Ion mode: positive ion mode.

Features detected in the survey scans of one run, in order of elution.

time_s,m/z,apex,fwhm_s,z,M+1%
198,299.109,2.7e4,2,1,12
198,406.653,1.6e4,2,2,38
199,445.288,8.1e3,2,2,40
199,285.131,1.3e4,2,-,-
199,744.867,5.5e3,4,-,-
200,705.223,4.7e4,2,-,-
200,845.963,3.0e4,2,-,-
200,185.114,3.0e4,2,-,-
200,846.270,2.0e4,4,-,-
200,939.849,1.7e4,5,-,-
200,705.560,1.3e4,2,-,-
200,651.214,1.1e4,3,-,-
200,712.010,1.1e4,3,-,-
200,906.097,6.5e3,3,-,-
200,247.086,6.3e3,3,-,-
200,591.647,6.1e3,2,3,108
200,744.682,6.0e3,3,-,-
200,846.068,3.1e4,5,-,-
200,846.168,2.7e4,2,-,-
200,939.959,1.7e4,5,-,-
200,766.779,1.4e4,4,-,-
200,939.739,1.3e4,5,-,-
200,830.591,1.1e4,2,-,-
200,779.612,8.5e3,3,-,-
200,772.607,5.3e3,3,-,-
200,714.731,8.7e3,4,-,-
200,766.936,7.6e3,4,-,-
200,857.466,6.6e3,3,-,-
200,952.634,5.3e3,4,-,-
201,651.059,1.9e4,3,-,-
201,576.371,8.1e3,3,1,26
201,712.227,6.4e3,2,-,-
201,858.615,5.7e3,2,-,-
201,715.509,5.3e3,2,-,-
201,772.441,9.1e3,3,1,36
201,592.369,7.1e3,2,1,36
201,858.406,6.4e3,2,-,-
201,469.778,5.5e3,2,-,-
201,750.462,2.7e4,2,1,33
201,240.150,2.1e4,2,-,-
201,705.474,1.4e4,2,-,-
201,467.300,9.1e3,3,2,49
201,940.296,8.9e3,5,-,-
201,536.280,2.8e4,2,2,62
201,769.425,2.4e4,3,-,-
201,276.041,1.4e4,2,-,-
202,940.070,1.6e4,5,-,-
202,940.181,1.2e4,6,-,-
202,254.060,7.7e3,3,-,-
202,846.569,5.3e3,3,-,-
202,594.547,8.5e3,2,2,38
202,594.297,6.1e3,2,2,100
202,942.395,1.1e4,2,2,95
202,641.248,6.8e3,2,3,87
203,489.313,1.2e4,2,2,47
203,491.788,6.2e3,2,-,-
203,726.915,6.6e3,3,-,-
203,998.752,5.8e3,3,-,-
204,922.615,8.0e3,3,-,-
204,655.954,6.5e3,2,-,-
204,656.155,5.6e3,2,-,-
204,922.839,5.5e3,3,-,-
204,991.311,1.7e4,3,-,-
204,429.184,1.5e4,2,-,-
204,411.192,1.3e4,2,-,-
204,933.123,1.2e4,2,-,-
204,754.959,1.2e4,4,-,-
204,425.559,1.1e4,1,-,-
204,871.347,1.1e4,1,-,-
204,922.505,1.0e4,4,-,-
204,933.238,9.4e3,4,-,-
204,830.670,8.5e3,2,-,-
204,991.559,7.8e3,3,1,25
204,463.142,5.8e3,2,-,-
204,425.397,5.4e4,2,-,-
204,427.395,8.3e3,1,-,-
204,873.342,7.8e3,1,-,-
204,922.732,6.9e3,4,-,-
204,881.447,5.4e3,4,-,-
204,427.675,5.3e3,2,-,-
205,881.059,6.3e3,3,-,-
205,933.002,1.5e4,5,-,-
205,881.335,8.1e3,3,-,-
205,513.805,6.6e3,2,2,54
205,511.830,6.6e3,2,2,38
205,387.139,7.4e3,2,-,-
205,388.194,6.0e3,3,-,-
206,203.063,1.4e4,2,1,14
206,805.384,8.6e3,2,-,-
206,758.429,5.7e3,2,-,-
206,231.910,5.5e3,4,-,-
206,805.586,6.4e3,2,-,-
206,805.182,6.1e3,2,-,-
206,842.594,5.4e3,2,-,-
207,637.861,6.4e3,2,-,-
207,411.172,2.4e4,2,1,18
207,533.343,1.4e4,2,2,55
207,535.816,7.4e3,2,2,52
207,433.151,6.8e3,2,-,-
207,255.942,1.2e4,2,-,-
